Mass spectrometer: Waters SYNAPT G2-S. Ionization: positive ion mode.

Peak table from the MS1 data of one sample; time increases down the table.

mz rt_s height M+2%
703.5700 163 1.5e3 -
150.0553 168 2.7e3 -
167.0820 168 1.3e3 -
230.2478 171 2.4e3 -
797.5167 171 1.6e3 -
636.3836 176 2.2e3 -
761.3926 176 2.1e3 -
169.1336 179 4.7e3 -
779.1480 179 4.0e3 72
137.0457 179 2.2e3 -
590.3181 179 1.9e3 -
583.2939 179 1.7e3 -
705.1288 183 3.3e3 -
482.2877 183 1.8e3 -
181.1699 183 1.8e3 -
568.3374 188 3.7e4 13
544.3370 188 2.8e4 -
326.3775 188 1.3e3 -
385.2724 191 5.9e3 -
606.2930 191 5.2e3 -
582.2931 191 4.4e3 -
566.3185 191 1.7e3 -
782.1466 191 1.5e3 -
844.5121 191 1.3e3 -
524.3688 196 7.3e4 5
522.3526 196 4.3e4 -
526.2906 196 9.7e3 17
562.3236 196 9.3e3 14
558.2932 196 8.9e3 -
546.3502 196 8.6e3 -
361.2729 196 7.0e3 -
560.3076 196 6.3e3 -
706.1293 196 2.5e3 -
564.2455 196 2.0e3 -
707.1281 196 2.0e3 -
540.2466 196 1.9e3 -
537.1632 196 1.4e3 -
520.3375 200 6.5e4 -
184.0734 200 2.5e4 -
502.2906 200 9.8e3 -
542.3204 200 6.9e3 -
510.3538 200 3.9e3 -
226.1800 200 3.2e3 -
464.2642 200 1.9e3 -
459.2461 200 1.8e3 -
361.3649 200 1.6e3 -
506.3582 200 1.5e3 -
125.0001 200 1.3e3 -
496.3379 205 4.6e5 4
534.2933 205 4.6e4 12
480.2761 205 4.5e4 9
518.3195 205 2.0e4 -
498.2862 205 1.7e4 14
554.2520 205 1.3e4 14
478.3272 205 1.1e4 8
104.1072 205 5.8e3 -
538.2779 205 4.7e3 12
497.2742 205 2.6e3 -
497.3039 205 2.4e3 -
478.2910 205 1.9e3 -
500.2758 205 1.8e3 -
502.3268 205 1.5e3 -
494.3222 208 1.0e4 -
592.2077 208 7.1e3 26
337.2728 208 1.7e3 -
515.2837 208 1.7e3 -
335.2354 208 1.3e3 -
504.3436 208 1.3e3 -
130.1224 212 2.7e3 -
209.1539 212 2.2e3 -
482.3220 217 6.2e3 -
464.2725 217 3.1e3 -
532.2783 217 1.5e3 -
520.2770 217 1.5e3 -
149.0234 217 1.4e3 -
482.3596 217 1.3e3 -
627.5324 220 7.5e3 14
480.3068 220 4.8e3 -
257.1131 220 1.3e3 -
751.2291 225 2.1e3 -
625.5171 225 2.0e3 -
613.1793 225 1.4e3 -
310.2008 225 1.3e3 -
268.1038 229 3.7e4 -
136.0620 229 3.3e4 -
454.2908 229 8.7e3 -
313.2727 229 2.8e3 -
514.5320 229 1.8e3 -
492.2474 229 1.5e3 -
836.5333 229 1.4e3 -
799.2450 234 9.7e3 -
599.5006 234 3.5e3 -
114.0664 234 3.5e3 -
436.2806 234 3.0e3 -
802.2446 234 2.9e3 -
482.2847 234 2.5e3 -
458.4703 234 1.7e3 -
302.1957 237 4.5e3 -
267.0584 237 2.8e3 -
142.0864 237 2.8e3 -
